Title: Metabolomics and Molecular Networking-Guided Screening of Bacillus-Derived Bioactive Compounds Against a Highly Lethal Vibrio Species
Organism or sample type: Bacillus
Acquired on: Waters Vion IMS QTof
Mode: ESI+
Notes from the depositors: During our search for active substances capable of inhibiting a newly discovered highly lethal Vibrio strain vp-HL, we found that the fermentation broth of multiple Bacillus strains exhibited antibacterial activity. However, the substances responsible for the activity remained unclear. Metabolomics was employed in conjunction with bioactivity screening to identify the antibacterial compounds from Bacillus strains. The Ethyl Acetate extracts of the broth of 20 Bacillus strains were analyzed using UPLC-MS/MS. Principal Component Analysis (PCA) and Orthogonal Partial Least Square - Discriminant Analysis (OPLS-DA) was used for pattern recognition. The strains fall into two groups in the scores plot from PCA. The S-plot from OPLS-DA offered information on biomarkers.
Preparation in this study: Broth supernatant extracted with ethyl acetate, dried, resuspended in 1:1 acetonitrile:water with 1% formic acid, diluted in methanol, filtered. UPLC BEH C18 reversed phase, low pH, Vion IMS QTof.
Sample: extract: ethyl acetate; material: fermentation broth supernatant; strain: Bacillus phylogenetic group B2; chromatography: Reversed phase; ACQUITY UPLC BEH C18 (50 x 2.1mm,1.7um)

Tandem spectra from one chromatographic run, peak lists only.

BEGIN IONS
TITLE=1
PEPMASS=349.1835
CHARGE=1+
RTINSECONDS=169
349.1836 100
END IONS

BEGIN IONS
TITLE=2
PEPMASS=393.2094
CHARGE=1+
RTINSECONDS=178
393.2098 100
END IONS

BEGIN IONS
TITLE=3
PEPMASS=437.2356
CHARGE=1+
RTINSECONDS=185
437.2360 100
END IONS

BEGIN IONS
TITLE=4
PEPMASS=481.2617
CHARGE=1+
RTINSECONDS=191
481.2620 100
END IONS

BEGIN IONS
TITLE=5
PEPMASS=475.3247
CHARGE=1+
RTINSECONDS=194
453.3433 2
475.3261 100
END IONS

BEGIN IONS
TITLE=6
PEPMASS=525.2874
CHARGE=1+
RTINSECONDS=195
525.2879 100
END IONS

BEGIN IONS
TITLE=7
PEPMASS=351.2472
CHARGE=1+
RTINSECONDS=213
96.0810 59
209.1652 100
227.1760 52
265.1231 22
322.2492 23
342.1856 25
END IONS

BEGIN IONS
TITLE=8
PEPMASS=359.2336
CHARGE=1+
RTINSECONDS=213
265.1231 88
342.1856 100
END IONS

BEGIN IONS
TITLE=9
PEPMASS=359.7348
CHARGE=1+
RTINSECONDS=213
265.1231 88
342.1856 100
END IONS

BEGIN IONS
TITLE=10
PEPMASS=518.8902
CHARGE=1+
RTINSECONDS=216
341.2430 100
452.3581 83
END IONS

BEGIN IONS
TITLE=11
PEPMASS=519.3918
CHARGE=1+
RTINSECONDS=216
341.2430 100
452.3581 83
END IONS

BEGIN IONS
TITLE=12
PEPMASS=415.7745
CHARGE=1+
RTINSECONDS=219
228.1573 86
237.1440 63
247.1122 44
265.1228 85
293.6879 65
294.1844 25
326.2073 25
342.1848 38
344.2211 51
359.2121 28
360.1974 100
377.2232 30
378.2064 83
406.7699 33
415.7744 79
END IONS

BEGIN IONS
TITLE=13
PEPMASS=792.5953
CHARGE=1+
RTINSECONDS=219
322.2487 1
435.3335 1
548.4169 1
661.5007 6
679.5132 2
774.5851 28
792.5959 100
END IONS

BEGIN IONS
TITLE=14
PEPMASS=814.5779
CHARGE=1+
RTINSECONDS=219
661.5007 1
774.5851 5
792.5959 19
814.5777 100
END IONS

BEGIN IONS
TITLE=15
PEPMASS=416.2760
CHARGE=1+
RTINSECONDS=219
228.1573 86
237.1440 63
247.1122 44
265.1228 85
293.6879 65
294.1844 25
326.2073 25
342.1848 38
344.2211 51
359.2121 28
360.1974 100
377.2232 30
378.2064 83
406.7699 33
416.2767 29
END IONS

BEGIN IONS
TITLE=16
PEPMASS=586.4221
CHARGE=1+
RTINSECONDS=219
228.1597 53
322.2486 57
340.2605 28
341.2447 35
418.7837 63
453.3459 40
464.8248 17
530.3793 19
565.4442 42
566.4299 41
577.4232 29
577.9152 22
586.4240 100
END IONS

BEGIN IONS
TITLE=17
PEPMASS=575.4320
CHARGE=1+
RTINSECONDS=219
228.1597 85
322.2486 90
340.2605 45
341.2447 55
418.7837 100
453.3459 63
464.8248 27
530.3793 30
565.4442 67
566.4299 64
END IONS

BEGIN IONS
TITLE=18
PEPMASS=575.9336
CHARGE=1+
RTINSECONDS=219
228.1597 85
322.2486 90
340.2605 45
341.2447 55
418.7837 100
453.3459 63
464.8248 27
530.3793 30
565.4442 67
566.4299 64
END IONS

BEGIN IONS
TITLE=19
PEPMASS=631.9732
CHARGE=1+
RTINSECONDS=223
475.8256 100
586.4254 78
END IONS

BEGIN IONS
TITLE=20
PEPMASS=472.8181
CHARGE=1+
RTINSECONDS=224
228.1564 26
237.1451 44
265.1239 29
293.6880 50
294.1876 23
360.1962 32
378.2081 48
463.3125 44
463.8146 25
464.3306 31
472.8181 100
END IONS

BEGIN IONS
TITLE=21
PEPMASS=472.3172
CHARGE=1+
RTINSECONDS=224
228.1564 12
237.1451 20
265.1239 13
293.6880 22
294.1876 10
360.1962 14
378.2081 22
463.3125 20
463.8146 11
464.3306 14
472.3167 100
END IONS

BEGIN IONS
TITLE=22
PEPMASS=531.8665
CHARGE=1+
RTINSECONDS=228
114.0918 35
209.1649 53
226.1927 15
227.1758 19
228.1603 37
322.2494 64
339.2759 25
341.2448 41
435.3339 30
436.3296 16
452.3607 20
453.3470 28
454.3304 21
531.8675 100
END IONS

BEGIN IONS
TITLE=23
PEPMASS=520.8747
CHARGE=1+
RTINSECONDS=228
114.0918 56
209.1649 84
226.1927 24
228.1603 58
322.2494 100
339.2759 39
436.3296 25
452.3607 32
454.3304 33
END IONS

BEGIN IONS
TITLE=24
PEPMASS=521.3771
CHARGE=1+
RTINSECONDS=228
114.0918 56
209.1649 84
226.1927 24
228.1603 58
322.2494 100
339.2759 39
436.3296 25
452.3607 32
454.3304 33
END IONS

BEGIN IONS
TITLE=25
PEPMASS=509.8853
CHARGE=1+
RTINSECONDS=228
114.0918 56
209.1649 84
226.1927 24
228.1603 58
322.2494 100
339.2759 39
341.2448 64
435.3339 48
436.3296 25
452.3607 32
453.3470 43
454.3304 33
END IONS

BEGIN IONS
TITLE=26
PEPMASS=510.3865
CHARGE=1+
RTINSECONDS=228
114.0918 56
209.1649 84
226.1927 24
228.1603 58
322.2494 100
339.2759 39
341.2448 64
435.3339 48
436.3296 25
452.3607 32
453.3470 43
454.3304 33
END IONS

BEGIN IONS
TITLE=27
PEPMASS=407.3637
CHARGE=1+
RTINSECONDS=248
103.0546 5
115.0541 2
123.0080 4
131.0495 11
133.0652 7
140.0343 2
145.0653 5
147.0447 19
148.0769 4
149.0598 13
157.0663 3
158.0459 4
159.0444 53
162.0556 4
173.0607 16
173.0965 5
175.0394 9
176.0705 12
179.0859 8
182.0738 4
187.1128 4
190.0865 6
195.0811 3
197.0960 15
213.0910 8
214.1238 2
215.1069 77
232.1337 100
233.1337 4
250.1436 15
274.0715 7
390.1549 12
END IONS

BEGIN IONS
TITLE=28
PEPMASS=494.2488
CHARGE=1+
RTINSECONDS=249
457.1968 100
END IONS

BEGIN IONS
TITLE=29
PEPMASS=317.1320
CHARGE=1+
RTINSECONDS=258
151.0328 100
END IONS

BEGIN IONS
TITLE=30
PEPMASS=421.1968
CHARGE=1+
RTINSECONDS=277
232.1336 100
END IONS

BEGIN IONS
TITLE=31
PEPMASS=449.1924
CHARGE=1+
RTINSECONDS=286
159.0442 47
215.1073 79
232.1337 100
412.1372 89
447.2934 34
END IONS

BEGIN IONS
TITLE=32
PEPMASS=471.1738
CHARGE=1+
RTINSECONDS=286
159.0442 47
215.1073 79
232.1337 100
412.1372 89
447.2934 34
471.1739 52
END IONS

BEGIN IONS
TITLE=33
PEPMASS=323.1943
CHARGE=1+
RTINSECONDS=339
186.1864 31
224.1326 86
250.1484 84
266.1441 24
277.1590 26
295.1695 100
301.1870 65
END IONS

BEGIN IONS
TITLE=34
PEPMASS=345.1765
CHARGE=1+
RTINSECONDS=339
224.1326 100
250.1484 98
266.1441 28
279.1916 27
301.1870 76
END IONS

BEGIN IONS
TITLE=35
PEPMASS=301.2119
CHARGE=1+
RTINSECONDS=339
186.1864 31
224.1326 86
277.1590 26
295.1695 100
END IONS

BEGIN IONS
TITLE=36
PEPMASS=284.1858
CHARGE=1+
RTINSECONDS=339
186.1864 36
224.1326 100
277.1590 30
END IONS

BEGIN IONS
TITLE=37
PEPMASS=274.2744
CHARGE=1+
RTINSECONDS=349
274.2747 100
END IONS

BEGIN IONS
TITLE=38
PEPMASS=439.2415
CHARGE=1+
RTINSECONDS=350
326.1575 100
439.2412 12
END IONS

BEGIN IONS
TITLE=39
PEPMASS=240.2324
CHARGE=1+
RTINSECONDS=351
240.2325 100
END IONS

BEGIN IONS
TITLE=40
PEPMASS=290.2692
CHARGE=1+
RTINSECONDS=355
242.2484 100
END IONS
